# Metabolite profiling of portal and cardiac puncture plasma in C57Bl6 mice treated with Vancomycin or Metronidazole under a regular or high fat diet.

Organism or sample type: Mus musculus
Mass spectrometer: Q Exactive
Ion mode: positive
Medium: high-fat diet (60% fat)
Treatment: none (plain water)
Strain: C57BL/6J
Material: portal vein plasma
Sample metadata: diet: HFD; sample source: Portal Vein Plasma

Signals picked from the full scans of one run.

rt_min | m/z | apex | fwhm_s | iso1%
1.77 | 263.162 | 2.7e5 | 6 | -
1.77 | 395.165 | 2.5e5 | 3 | -
1.77 | 121.100 | 2.3e5 | 2 | -
1.77 | 300.215 | 1.7e5 | 6 | -
1.78 | 218.137 | 2.0e6 | 6 | -
1.78 | 390.208 | 1.8e6 | 3 | 19
1.78 | 350.215 | 1.3e6 | 3 | 16
1.78 | 641.256 | 1.3e6 | 10 | 45
1.78 | 327.214 | 8.3e5 | 6 | -
1.78 | 375.271 | 7.2e5 | 3 | -
1.78 | 347.167 | 4.7e5 | 3 | -
1.78 | 298.199 | 3.8e5 | 3 | -
1.78 | 423.211 | 2.3e5 | 1 | -
1.78 | 276.215 | 1.1e6 | 5 | 25
1.78 | 221.116 | 6.7e5 | 6 | -
1.78 | 364.194 | 6.1e5 | 3 | -
1.78 | 272.184 | 5.4e5 | 7 | -
1.78 | 210.148 | 4.9e5 | 3 | -
1.78 | 279.157 | 4.6e5 | 8 | -
1.78 | 133.100 | 3.6e5 | 4 | -
1.78 | 284.184 | 3.5e5 | 6 | -
1.78 | 286.199 | 3.1e5 | 5 | -
1.78 | 115.075 | 2.9e5 | 5 | -
1.78 | 333.152 | 2.6e5 | 2 | -
1.78 | 304.246 | 2.1e5 | 2 | -
1.78 | 71.225 | 1.9e5 | 2 | -
1.79 | 232.153 | 1.1e6 | 5 | -
1.79 | 304.173 | 9.1e5 | 4 | -
1.79 | 419.225 | 8.3e5 | 3 | -
1.79 | 538.517 | 7.3e5 | 2 | 34
1.79 | 226.106 | 3.8e5 | 3 | -
1.79 | 336.199 | 3.3e5 | 2 | -
1.79 | 491.282 | 3.0e5 | 2 | -
1.79 | 373.219 | 2.0e5 | 5 | -
1.79 | 313.198 | 1.5e6 | 7 | -
1.79 | 320.241 | 1.3e6 | 4 | 23
1.79 | 455.222 | 1.0e6 | 3 | 29
1.79 | 318.189 | 9.7e5 | 4 | -
1.79 | 313.139 | 8.6e5 | 2 | -
1.79 | 281.172 | 8.4e5 | 5 | 18
1.79 | 97.101 | 8.0e5 | 4 | -
1.79 | 311.182 | 7.4e5 | 5 | -
1.79 | 378.246 | 6.8e5 | 5 | -
1.79 | 107.085 | 6.7e5 | 4 | -
1.79 | 416.234 | 5.8e5 | 3 | -
1.79 | 185.128 | 4.4e5 | 3 | -
1.79 | 344.204 | 4.1e5 | 3 | -
1.79 | 216.158 | 3.4e5 | 5 | -
1.79 | 520.505 | 2.9e5 | 2 | -
1.79 | 467.258 | 2.3e5 | 2 | -
1.80 | 387.199 | 2.4e6 | 5 | -
1.80 | 256.153 | 1.7e6 | 5 | -
1.80 | 185.116 | 9.0e5 | 5 | -
1.80 | 376.193 | 8.8e5 | 3 | -
1.80 | 221.152 | 7.9e5 | 5 | -
1.80 | 143.106 | 7.0e5 | 3 | -
1.80 | 409.180 | 5.0e5 | 4 | -
1.80 | 219.100 | 4.8e5 | 3 | -
1.80 | 423.239 | 4.6e5 | 4 | -
1.80 | 83.085 | 4.0e5 | 2 | -
1.80 | 226.150 | 3.7e5 | 2 | -
1.80 | 181.121 | 3.7e5 | 6 | -
1.80 | 83.085 | 3.5e5 | 2 | -
1.80 | 198.119 | 2.6e5 | 1 | -
1.80 | 168.101 | 2.5e5 | 3 | -
1.80 | 254.137 | 1.5e6 | 3 | -
1.80 | 329.193 | 1.4e6 | 5 | 23
1.80 | 441.207 | 8.6e5 | 3 | 29
1.80 | 287.147 | 7.8e5 | 5 | -
1.80 | 109.101 | 7.7e5 | 6 | -
1.80 | 406.313 | 7.6e5 | 3 | -
1.80 | 473.271 | 5.6e5 | 2 | -
1.80 | 323.181 | 5.6e5 | 6 | -
1.80 | 268.153 | 4.8e5 | 5 | -
1.80 | 265.142 | 4.4e5 | 5 | -
1.80 | 365.191 | 3.9e5 | 1 | -
1.80 | 330.188 | 3.4e5 | 7 | -
1.80 | 344.225 | 2.8e5 | 2 | -
1.80 | 237.111 | 1.3e6 | 4 | -
1.80 | 225.147 | 1.1e6 | 6 | -
1.80 | 269.127 | 1.1e6 | 4 | 26
1.80 | 270.168 | 1.0e6 | 5 | -
1.80 | 369.222 | 5.8e5 | 3 | -
1.80 | 370.105 | 3.5e5 | 2 | -
1.80 | 526.304 | 3.3e5 | 1 | -
1.80 | 122.059 | 3.1e5 | 1 | -
1.80 | 258.132 | 2.9e5 | 4 | -
1.80 | 327.177 | 2.8e5 | 1 | -
1.80 | 355.146 | 2.6e5 | 3 | -
1.80 | 350.178 | 2.6e5 | 2 | -
1.81 | 135.080 | 2.4e6 | 3 | -
1.81 | 437.190 | 1.7e6 | 3 | 27
1.81 | 227.163 | 8.7e5 | 5 | -
1.81 | 260.184 | 8.5e5 | 4 | -
1.81 | 295.115 | 7.0e5 | 3 | -
1.81 | 453.164 | 5.9e5 | 3 | -
1.81 | 427.191 | 5.8e5 | 3 | -
1.81 | 248.184 | 5.5e5 | 4 | -
1.81 | 508.309 | 5.4e5 | 4 | -
1.81 | 322.183 | 4.4e5 | 3 | -
1.81 | 476.283 | 4.1e5 | 3 | -
1.81 | 362.178 | 3.4e5 | 3 | -
1.81 | 240.122 | 3.0e5 | 3 | -
1.81 | 146.059 | 2.9e5 | 3 | -
1.81 | 193.158 | 2.6e5 | 3 | -
1.81 | 422.235 | 2.2e6 | 4 | -
1.81 | 157.085 | 1.7e6 | 3 | -
1.81 | 245.173 | 1.7e6 | 3 | 16
1.81 | 278.194 | 1.6e6 | 3 | -
1.81 | 397.198 | 6.7e5 | 3 | -
1.81 | 282.168 | 4.7e5 | 4 | -
1.81 | 249.147 | 4.4e5 | 7 | -
1.81 | 612.248 | 4.0e5 | 1 | -
1.81 | 284.293 | 3.8e5 | 1 | -
1.81 | 381.214 | 2.9e5 | 2 | -
1.81 | 639.784 | 2.8e5 | 3 | -
1.81 | 219.136 | 2.5e5 | 6 | -
1.82 | 460.266 | 2.4e6 | 4 | -
1.82 | 283.150 | 1.0e6 | 3 | -
1.82 | 267.157 | 9.7e5 | 8 | -
1.82 | 285.092 | 8.7e5 | 2 | -
1.82 | 224.135 | 5.0e5 | 3 | -
1.82 | 291.157 | 2.5e5 | 1 | -
1.82 | 316.173 | 2.4e5 | 1 | -
1.82 | 256.225 | 2.4e5 | 3 | -
1.82 | 299.183 | 1.5e6 | 8 | -
1.82 | 309.165 | 8.4e5 | 2 | -
1.82 | 175.096 | 6.1e5 | 3 | -
1.82 | 388.202 | 4.6e5 | 5 | -
1.82 | 413.175 | 2.9e5 | 1 | -
1.82 | 73.544 | 2.7e5 | 1 | -
1.82 | 446.205 | 2.6e5 | 2 | -
1.83 | 286.163 | 1.5e6 | 4 | -
1.83 | 136.021 | 1.3e6 | 3 | -
1.83 | 351.254 | 6.8e5 | 6 | -
1.83 | 251.126 | 5.1e5 | 9 | -
1.83 | 262.199 | 3.4e5 | 1 | -
1.83 | 121.100 | 2.7e5 | 2 | -
1.83 | 114.091 | 2.7e5 | 3 | -
1.83 | 192.150 | 2.4e5 | 2 | -
1.83 | 316.182 | 2.4e5 | 1 | -
1.83 | 378.282 | 2.0e6 | 4 | 24
1.83 | 373.183 | 1.3e6 | 4 | -
1.83 | 198.184 | 1.2e6 | 4 | 12
1.83 | 408.220 | 1.2e6 | 3 | -
1.83 | 191.142 | 6.4e5 | 2 | -
1.83 | 332.241 | 5.9e5 | 6 | -
1.83 | 274.165 | 5.8e5 | 1 | -
1.83 | 209.176 | 5.2e5 | 2 | -
1.83 | 202.143 | 4.0e5 | 2 | -
1.83 | 83.085 | 3.7e5 | 2 | -
1.83 | 111.020 | 3.6e5 | 4 | -
1.83 | 78.802 | 3.0e5 | 2 | -
1.84 | 269.135 | 2.6e6 | 4 | 14
1.84 | 208.169 | 1.1e6 | 3 | -
1.84 | 211.132 | 1.0e6 | 9 | -
1.84 | 387.190 | 9.4e5 | 3 | 35
1.84 | 209.153 | 9.3e5 | 3 | 25
1.84 | 405.209 | 7.4e5 | 5 | -
1.84 | 214.151 | 6.8e5 | 4 | -
1.84 | 462.275 | 5.7e5 | 2 | -
1.84 | 73.264 | 4.3e5 | 3 | -
1.84 | 314.202 | 4.2e5 | 3 | -
1.84 | 235.131 | 4.1e5 | 10 | -
1.84 | 211.168 | 3.9e5 | 1 | -
1.84 | 254.210 | 3.6e5 | 4 | -
1.84 | 272.220 | 2.5e5 | 3 | -
1.84 | 480.277 | 6.7e5 | 2 | -
1.84 | 361.219 | 5.6e5 | 3 | -
1.84 | 293.134 | 4.7e5 | 4 | -
1.84 | 234.132 | 3.9e5 | 4 | -
1.84 | 143.069 | 3.9e5 | 3 | -
1.84 | 173.132 | 3.6e5 | 2 | -
1.84 | 277.141 | 3.3e5 | 3 | -
1.84 | 522.221 | 2.8e5 | 3 | -
1.84 | 611.245 | 7.0e5 | 7 | -
1.84 | 331.209 | 6.3e5 | 3 | -
1.84 | 346.256 | 5.4e5 | 3 | -
1.84 | 445.240 | 5.1e5 | 3 | -
1.84 | 243.141 | 4.0e5 | 3 | -
1.84 | 529.334 | 3.5e5 | 2 | -
1.84 | 494.189 | 3.2e5 | 5 | -
1.84 | 429.282 | 2.5e5 | 5 | -
1.85 | 231.147 | 5.4e5 | 2 | -
1.85 | 302.194 | 3.0e5 | 4 | -
1.85 | 404.204 | 2.6e6 | 3 | -
1.85 | 283.188 | 1.8e6 | 7 | 18
1.85 | 231.158 | 1.5e6 | 4 | 18
1.85 | 359.167 | 7.5e5 | 3 | 20
1.85 | 394.204 | 7.4e5 | 3 | -
1.85 | 157.121 | 3.6e5 | 5 | -
1.85 | 361.329 | 2.6e5 | 2 | -
1.86 | 153.090 | 2.3e6 | 8 | -
1.86 | 197.116 | 1.5e6 | 7 | 20
1.86 | 341.191 | 1.2e6 | 3 | -
1.86 | 179.106 | 6.7e5 | 5 | -
1.86 | 151.111 | 6.0e5 | 4 | -
1.86 | 364.267 | 5.2e5 | 3 | -
1.86 | 261.147 | 3.3e5 | 3 | -
1.86 | 169.122 | 2.5e5 | 2 | -
